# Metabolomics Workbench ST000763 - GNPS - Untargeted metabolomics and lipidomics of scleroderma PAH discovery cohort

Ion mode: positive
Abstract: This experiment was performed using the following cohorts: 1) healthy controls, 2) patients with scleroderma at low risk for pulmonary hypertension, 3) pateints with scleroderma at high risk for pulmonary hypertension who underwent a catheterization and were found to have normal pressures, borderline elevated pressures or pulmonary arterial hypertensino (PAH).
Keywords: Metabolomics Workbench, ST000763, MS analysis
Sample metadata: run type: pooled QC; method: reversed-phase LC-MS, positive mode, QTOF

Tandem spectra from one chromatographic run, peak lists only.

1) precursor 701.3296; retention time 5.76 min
184.073 100
683.539 28
684.458 11

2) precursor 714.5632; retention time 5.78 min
184.073 32
542.490 17
573.485 17
666.477 39
703.573 100
704.576 9

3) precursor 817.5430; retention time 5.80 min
179.104 3
184.075 4
219.173 16
235.171 2
470.227 7
526.289 6
554.360 3
576.281 4
632.336 6
688.398 5
744.471 3
758.557 5
759.562 17
772.546 3
782.597 3
806.557 8
806.593 3
817.541 100

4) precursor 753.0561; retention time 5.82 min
184.073 100
185.077 6
542.492 11
619.472 14
666.482 27
703.572 92
704.576 32
705.581 18
706.537 86
707.548 6
708.535 4
725.558 94
726.558 11
727.565 7
743.459 15
744.555 15
753.045 35

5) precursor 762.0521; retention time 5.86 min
184.072 22
502.331 8
520.512 2
577.521 12
599.507 3
621.487 19
703.573 20
704.567 3
706.540 6
707.489 3
707.538 3
732.527 3
744.550 11
745.554 13
756.557 6
757.551 8
757.585 2
762.046 100

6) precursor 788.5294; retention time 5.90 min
184.073 42
361.277 9
603.535 46
647.501 100
730.594 49
735.600 4

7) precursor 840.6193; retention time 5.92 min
184.073 12
782.568 100
840.611 34

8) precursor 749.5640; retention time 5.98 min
184.074 100
356.072 16
476.330 15
504.351 11
546.524 12
608.498 8
616.167 33
616.191 17
635.933 21
691.542 13
696.653 9
714.654 14
720.005 9
720.032 9
727.568 18
728.552 45
731.568 23
744.548 48

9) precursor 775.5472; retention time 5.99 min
184.070 10
185.075 2
478.315 4
550.340 2
592.492 3
603.542 3
616.173 15
623.500 2
647.424 2
715.264 2
715.312 2
716.450 4
716.483 5
717.564 5
717.598 14
757.558 4
770.563 2
775.555 100

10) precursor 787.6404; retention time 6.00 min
184.073 41
185.076 4
186.077 5
727.573 12
728.474 7
728.498 4
729.589 100
731.547 6
770.574 4

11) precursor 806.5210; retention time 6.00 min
86.098 4
125.000 11
184.073 100
184.962 6
185.167 4
496.340 7
803.996 21

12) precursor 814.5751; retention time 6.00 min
184.073 14
341.305 5
342.308 5
627.536 14
628.536 17
629.542 100
673.515 7
756.555 17
779.550 4
806.566 25
